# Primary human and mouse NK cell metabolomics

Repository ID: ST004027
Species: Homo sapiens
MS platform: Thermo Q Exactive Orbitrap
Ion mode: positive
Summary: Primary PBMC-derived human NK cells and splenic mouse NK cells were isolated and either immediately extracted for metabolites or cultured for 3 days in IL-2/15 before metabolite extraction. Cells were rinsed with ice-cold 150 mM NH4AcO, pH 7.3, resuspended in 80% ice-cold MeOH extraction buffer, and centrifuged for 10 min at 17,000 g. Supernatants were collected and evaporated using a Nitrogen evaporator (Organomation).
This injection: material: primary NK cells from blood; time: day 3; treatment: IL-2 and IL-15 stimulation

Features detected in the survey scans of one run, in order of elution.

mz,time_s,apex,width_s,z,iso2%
424.850,895,8.2e3,40,-,-
88.040,895,6.0e3,147,-,-
150.112,895,5.3e3,160,-,-
290.852,895,4.9e3,16,-,-
294.873,895,4.6e3,16,-,-
502.810,895,4.5e3,16,-,-
177.127,895,3.9e3,30,-,-
226.904,898,2.6e4,50,-,-
570.808,898,2.3e4,40,-,-
332.868,898,1.8e4,43,-,-
530.814,898,1.8e4,36,-,-
652.755,898,1.3e4,36,-,-
125.020,898,8.7e3,180,-,-
119.040,898,8.5e3,160,-,-
122.081,898,7.4e3,170,-,-
504.835,898,6.5e3,30,-,-
504.803,898,6.2e3,30,-,-
352.899,898,5.3e3,33,-,-
72.081,902,1.5e4,218,-,-
136.076,902,8.0e3,177,-,-
692.748,902,7.1e3,30,-,-
463.832,902,5.5e3,20,-,-
100.112,902,4.3e3,27,-,-
167.081,902,3.8e3,33,-,-
95.061,905,9.0e4,227,-,-
464.844,905,2.7e4,43,-,-
636.779,905,1.8e4,26,-,-
252.048,905,8.6e3,133,-,-
163.039,905,7.1e3,173,-,-
462.819,905,6.3e3,36,-,-
184.920,905,5.8e3,60,-,-
203.183,905,5.1e3,125,-,-
228.232,905,4.3e3,150,-,-
398.871,908,2.1e4,57,-,-
546.792,908,1.7e4,40,-,-
173.117,908,1.2e4,180,-,-
758.720,908,6.9e3,33,-,-
550.812,908,5.6e3,37,-,-
99.971,908,4.6e3,105,-,-
484.842,908,4.4e3,30,-,-
145.019,908,4.2e3,17,-,-
356.855,912,1.2e4,43,-,-
480.820,912,1.1e4,40,-,-
586.784,912,1.1e4,36,-,-
286.928,912,1.1e4,43,-,-
117.070,912,8.8e3,170,-,-
782.734,912,6.4e3,33,-,-
549.801,912,6.2e3,23,-,-
378.904,912,5.8e3,33,-,-
163.075,912,5.7e3,160,-,-
81.018,912,5.3e3,147,-,-
250.050,915,1.2e5,146,1,-
676.771,915,1.7e4,37,-,-
166.046,915,1.4e4,204,-,-
443.837,915,7.9e3,30,-,-
396.847,915,7.8e3,40,-,-
140.997,915,6.5e3,157,-,-
637.781,915,5.6e3,33,-,-
153.066,915,4.6e3,81,-,-
263.146,918,3.9e4,142,-,-
444.852,918,1.4e4,37,-,-
531.815,918,8.1e3,33,-,-
203.223,918,7.0e3,167,-,-
228.006,922,1.0e4,40,-,-
561.808,922,9.3e3,13,-,-
235.080,925,5.5e4,187,-,-
360.323,925,3.0e4,84,-,-
817.717,925,2.0e4,31,-,-
859.709,925,1.9e4,31,-,-
198.209,925,1.4e4,250,-,-
583.274,925,1.3e4,34,-,-
261.120,925,1.2e4,94,-,-
128.946,929,9.1e4,20,-,-
296.051,929,5.2e4,31,-,-
687.801,929,5.2e4,20,-,-
405.199,929,4.9e4,57,1,-
711.755,929,4.5e4,31,-,-
888.739,929,4.4e4,27,-,-
316.187,929,4.3e4,31,-,-
877.746,929,2.6e4,27,-,-
899.729,929,2.5e4,24,-,-
939.748,929,2.5e4,24,-,-
731.761,929,1.8e4,31,-,-
144.993,929,1.8e4,31,-,-
943.689,929,1.6e4,24,-,-
216.066,929,1.0e4,60,-,-
519.838,932,1.2e5,17,-,-
632.846,932,1.2e5,17,-,-
477.845,932,1.2e5,14,-,-
548.864,932,1.1e5,17,-,-
738.810,932,1.1e5,17,-,-
826.738,932,1.1e5,20,-,-
742.755,932,1.0e5,20,-,-
561.827,932,1.0e5,20,-,-
605.791,932,1.0e5,24,-,-
716.828,932,1.0e5,17,-,-
906.774,932,9.9e4,17,-,-
583.809,932,9.9e4,20,-,-
822.792,932,9.8e4,17,-,-
760.791,932,8.6e4,17,-,-
928.757,932,8.5e4,17,-,-
603.818,932,8.5e4,17,-,-
550.837,932,7.5e4,17,-,-
466.856,932,7.4e4,17,-,-
844.773,932,7.4e4,17,-,-
360.877,932,7.4e4,14,-,-
645.810,932,7.1e4,14,-,-
667.792,932,6.8e4,24,-,-
870.700,932,6.6e4,17,-,-
212.935,932,6.6e4,20,-,-
656.801,932,6.5e4,20,-,-
634.819,932,6.4e4,20,-,-
800.810,932,6.2e4,17,-,-
625.785,932,6.0e4,20,-,-
848.719,932,5.8e4,24,-,-
990.756,932,5.5e4,14,-,-
950.738,932,5.5e4,17,-,-
625.801,932,5.1e4,24,-,-
771.782,932,4.9e4,20,-,-
793.765,932,4.8e4,20,-,-
762.764,932,4.3e4,31,-,-
357.908,932,4.3e4,14,-,-
968.774,932,4.2e4,17,-,-
665.819,932,4.0e4,20,-,-
447.347,932,3.9e4,20,-,-
497.854,932,3.9e4,20,-,-
932.701,932,3.5e4,24,-,-
718.800,932,3.5e4,24,-,-
623.827,932,3.4e4,14,-,-
835.754,932,3.3e4,31,-,-
910.720,932,3.1e4,20,-,-
467.342,932,3.1e4,17,-,-
689.773,932,3.0e4,27,-,-
707.810,932,3.0e4,20,-,-
875.774,932,2.9e4,17,-,-
500.328,932,2.8e4,17,-,-
802.782,932,2.8e4,24,-,-
436.356,932,2.7e4,17,-,-
647.780,932,2.6e4,24,-,-
612.837,932,2.6e4,24,-,-
791.791,932,2.6e4,24,-,-
753.746,932,2.5e4,24,-,-
73.196,932,2.1e4,17,-,-
317.996,932,2.1e4,27,-,-
542.320,932,2.1e4,24,-,-
846.745,932,2.0e4,24,-,-
526.830,932,1.9e4,14,-,-
84.964,932,1.9e4,14,-,-
917.766,932,1.9e4,24,-,-
822.740,932,1.9e4,24,-,-
615.311,932,1.8e4,20,-,-
749.801,932,1.8e4,27,-,-
162.953,932,1.7e4,31,-,-
696.819,932,1.7e4,24,-,-
85.219,932,1.5e4,14,-,-
357.989,932,1.4e4,24,-,-
316.905,932,1.4e4,20,-,-
710.284,932,1.4e4,20,-,-
584.310,932,1.2e4,24,-,-
866.760,935,6.1e4,17,-,-
751.773,935,6.0e4,24,-,-
317.915,935,6.0e4,17,-,-
127.970,935,5.9e4,20,-,-
581.836,935,5.8e4,20,-,-
884.792,935,5.8e4,17,-,-
740.783,935,5.5e4,24,-,-
954.683,935,5.2e4,27,-,-
709.783,935,4.9e4,24,-,-
729.791,935,4.8e4,24,-,-
572.805,935,4.7e4,20,-,-
539.846,935,4.6e4,17,-,-
815.746,935,4.6e4,27,-,-
398.884,935,4.5e4,14,-,-
256.058,935,4.4e4,31,-,-
128.964,935,4.1e4,20,-,-
855.764,935,4.0e4,24,-,-
236.072,935,4.0e4,173,-,-
897.756,935,3.7e4,24,-,-
582.271,935,3.6e4,44,-,-
773.755,935,3.5e4,24,-,-
526.882,935,3.3e4,17,-,-
813.773,935,3.1e4,31,-,-
837.726,935,3.1e4,27,-,-
833.783,935,3.1e4,20,-,-
795.737,935,2.7e4,27,-,-
128.932,935,2.7e4,17,-,-
157.083,935,2.6e4,20,-,-
180.964,935,2.2e4,77,-,-
919.737,935,2.1e4,27,-,-
413.872,935,2.0e4,20,-,-
908.745,935,1.9e4,27,-,-
921.709,935,1.8e4,24,-,-
250.177,935,1.8e4,34,-,-
886.764,935,1.8e4,24,-,-
128.915,935,1.7e4,17,-,-
171.099,935,1.6e4,21,-,-
455.863,935,1.6e4,20,-,-
976.664,935,1.5e4,24,-,-
375.188,935,1.3e4,27,-,-
553.310,935,1.2e4,20,-,-
606.292,935,1.2e4,24,-,-
252.025,939,9.6e4,31,-,-
128.937,939,3.2e4,20,-,-
824.765,939,3.1e4,31,-,-
194.115,939,1.8e4,27,-,-
806.728,939,1.5e4,17,-,-
80.050,939,8.7e3,620,-,-
678.784,942,2.4e4,17,-,-
600.282,942,2.0e4,81,-,-
784.742,942,1.8e4,27,-,-
120.972,942,1.8e4,14,-,-
362.022,942,1.7e4,41,-,-
140.971,945,3.0e4,91,-,-
106.087,945,1.2e4,440,-,-
122.006,945,1.2e4,17,-,-
369.022,945,6.8e3,49,-,-
228.006,949,3.8e4,17,-,-
182.949,949,1.6e4,14,-,-
252.144,949,8.1e3,430,-,-
356.855,952,8.4e4,10,-,-
396.847,952,6.6e4,10,-,-
146.925,952,6.5e4,17,-,-
184.920,952,5.9e4,14,-,-
146.980,952,1.2e4,166,-,-
310.310,952,1.1e4,115,-,-
121.966,952,7.1e3,139,-,-
266.865,956,1.0e5,14,-,-
322.831,956,6.9e4,14,-,-
388.803,956,4.0e4,10,-,-
428.795,956,2.9e4,17,-,-
112.076,956,6.7e3,45,-,-
244.190,956,5.9e3,146,-,-
78.956,959,8.7e4,24,-,-
200.894,959,5.6e4,31,-,-
542.689,959,1.9e4,21,-,-
664.626,959,1.0e4,21,-,-
462.741,959,9.8e3,21,-,-
176.866,959,9.2e3,14,-,-
80.954,959,8.8e3,24,-,-
160.894,959,7.5e3,21,-,-
283.972,959,4.4e3,21,-,-
198.923,963,1.0e5,24,-,-
216.867,963,7.8e4,21,-,-
420.751,963,3.9e4,21,-,-
300.811,963,3.6e4,21,-,-
421.172,963,3.0e4,38,1,-
180.871,963,2.7e4,17,-,-
332.161,963,2.4e4,34,1,-
356.777,963,2.1e4,14,-,-
218.866,963,2.0e4,21,-,-
498.724,963,1.9e4,14,-,-
232.040,963,1.8e4,27,-,-
398.769,963,1.8e4,17,-,-
276.831,963,1.7e4,14,-,-
200.921,963,1.6e4,24,-,-
234.839,963,1.6e4,14,-,-
382.795,963,1.4e4,21,-,-
478.715,963,1.3e4,14,-,-
422.749,963,1.2e4,21,-,-
277.094,963,1.1e4,31,-,-
260.857,963,1.0e4,21,-,-
696.573,963,9.8e3,14,-,-
598.652,963,9.2e3,17,-,-
194.877,963,7.4e3,17,-,-
266.151,963,7.1e3,27,-,-
522.706,963,6.7e3,14,-,-
424.281,963,6.6e3,31,-,-
280.096,963,6.6e3,173,-,-
722.617,963,6.4e3,14,-,-
164.897,963,6.4e3,21,-,-
562.723,963,6.3e3,14,-,-
682.598,963,6.2e3,14,-,-
820.574,963,5.9e3,14,-,-
560.690,963,5.5e3,17,-,-
175.148,963,5.2e3,153,-,-
644.706,963,4.9e3,14,-,-
842.556,963,4.4e3,14,-,-
314.786,966,8.8e4,17,-,-
138.919,966,8.5e4,31,-,-
354.779,966,5.6e4,21,-,-
232.841,966,5.5e4,17,-,-
436.725,966,4.1e4,17,-,-
316.785,966,3.4e4,14,-,-
370.753,966,3.2e4,14,-,-
160.967,966,2.6e4,27,-,-
476.717,966,1.9e4,21,-,-
536.681,966,1.8e4,14,-,-
574.636,966,1.8e4,14,-,-
376.296,966,1.7e4,34,-,-
452.698,966,1.6e4,14,-,-
492.690,966,1.5e4,14,-,-
414.743,966,1.5e4,14,-,-
288.006,966,1.4e4,24,-,-
438.723,966,1.4e4,14,-,-
598.681,966,1.2e4,14,-,-
560.725,966,1.2e4,14,-,-
376.787,966,1.2e4,14,-,-
140.917,966,1.1e4,27,-,-
500.722,966,9.4e3,14,-,-
698.635,966,9.2e3,14,-,-
560.661,966,8.9e3,14,-,-
538.679,966,8.8e3,14,-,-
658.618,966,8.0e3,14,-,-
494.688,966,7.9e3,14,-,-
720.617,966,7.8e3,14,-,-
299.946,966,7.6e3,14,-,-
234.865,966,6.8e3,14,-,-
528.693,966,6.3e3,14,-,-
391.162,966,6.2e3,24,-,-
460.769,966,6.1e3,14,-,-
250.843,966,5.4e3,17,-,-
528.777,966,3.8e3,21,-,-
338.805,970,5.8e4,24,-,-
340.803,970,1.6e4,21,-,-
482.751,970,1.5e4,21,-,-
212.081,970,1.2e4,35,-,-
544.751,970,8.0e3,17,-,-
118.061,970,6.2e3,31,-,-
351.131,970,5.5e3,35,-,-
584.678,970,5.4e3,21,-,-
282.839,973,1.0e5,27,-,-
284.837,973,2.1e4,24,-,-
460.743,973,2.0e4,21,-,-
218.891,973,1.2e4,21,-,-
184.073,973,1.1e4,129,-,-
504.733,973,9.8e3,21,-,-
566.733,973,5.9e3,21,-,-
356.803,973,5.4e3,17,-,-
136.087,973,4.3e3,27,-,-
143.070,973,3.3e3,14,-,-
266.865,976,7.6e4,17,-,-
388.803,976,2.9e4,14,-,-
428.795,976,2.0e4,14,-,-
268.863,976,1.3e4,14,-,-
138.066,976,3.8e3,35,-,-
306.857,980,6.6e4,14,-,-
184.920,980,4.1e4,17,-,-
372.829,980,3.7e4,14,-,-
202.918,980,2.4e4,17,-,-
412.821,980,2.2e4,14,-,-
209.068,980,1.5e4,49,-,-
324.856,980,1.2e4,17,-,-
390.829,980,1.0e4,14,-,-
196.938,980,8.8e3,14,-,-
218.042,980,8.1e3,38,-,-
212.076,980,6.1e3,56,-,-
145.931,980,5.5e3,17,-,-
156.945,980,5.0e3,27,-,-
178.903,980,4.8e3,14,-,-
250.891,983,8.9e4,21,-,-
290.883,983,7.5e4,18,-,-
356.855,983,3.8e4,18,-,-
396.847,983,2.0e4,18,-,-
462.819,983,1.5e4,14,-,-
242.910,983,1.5e4,14,-,-
218.895,983,1.3e4,18,-,-
284.867,983,1.2e4,18,-,-
502.811,983,9.0e3,18,-,-
562.762,983,7.5e3,11,-,-
242.878,983,6.8e3,39,-,-
202.886,983,5.1e3,14,-,-
190.012,983,4.0e3,14,-,-
374.856,987,1.5e4,101,-,-
480.818,987,8.5e3,46,-,-
568.783,987,7.1e3,14,-,-
203.223,987,5.7e3,266,-,-
101.071,987,3.7e3,81,-,-
133.086,987,3.2e3,39,-,-
274.910,991,1.2e5,60,-,-
380.873,991,3.2e4,53,-,-
486.837,991,1.1e4,32,-,-
414.848,991,8.0e3,70,-,-
214.179,991,7.7e3,153,-,-
208.939,991,7.4e3,84,-,-
193.158,991,6.9e3,170,-,-
652.754,991,6.7e3,39,-,-
110.071,991,6.4e3,433,-,-
96.064,991,5.7e3,430,-,-
166.107,991,5.1e3,427,-,-
105.074,991,3.6e3,94,-,-
168.946,994,7.2e4,101,-,-
340.881,994,6.0e4,56,-,-
446.845,994,2.1e4,39,-,-
318.899,994,1.0e4,67,-,-
552.809,994,9.5e3,35,-,-
424.863,994,8.9e3,39,-,-
530.813,994,8.4e3,49,-,-
266.896,994,7.2e3,67,-,-
122.081,994,5.8e3,416,-,-
128.948,994,5.5e3,70,-,-
316.904,994,4.4e3,153,-,-
658.773,994,4.4e3,18,-,-
202.946,994,4.0e3,53,-,-
170.081,994,3.8e3,84,-,-
186.912,998,1.9e4,118,-,-
286.928,998,9.4e3,63,-,-
546.791,998,9.1e3,46,-,-
402.881,998,7.8e3,74,-,-
636.777,998,5.4e3,42,-,-
334.864,998,5.3e3,118,-,-
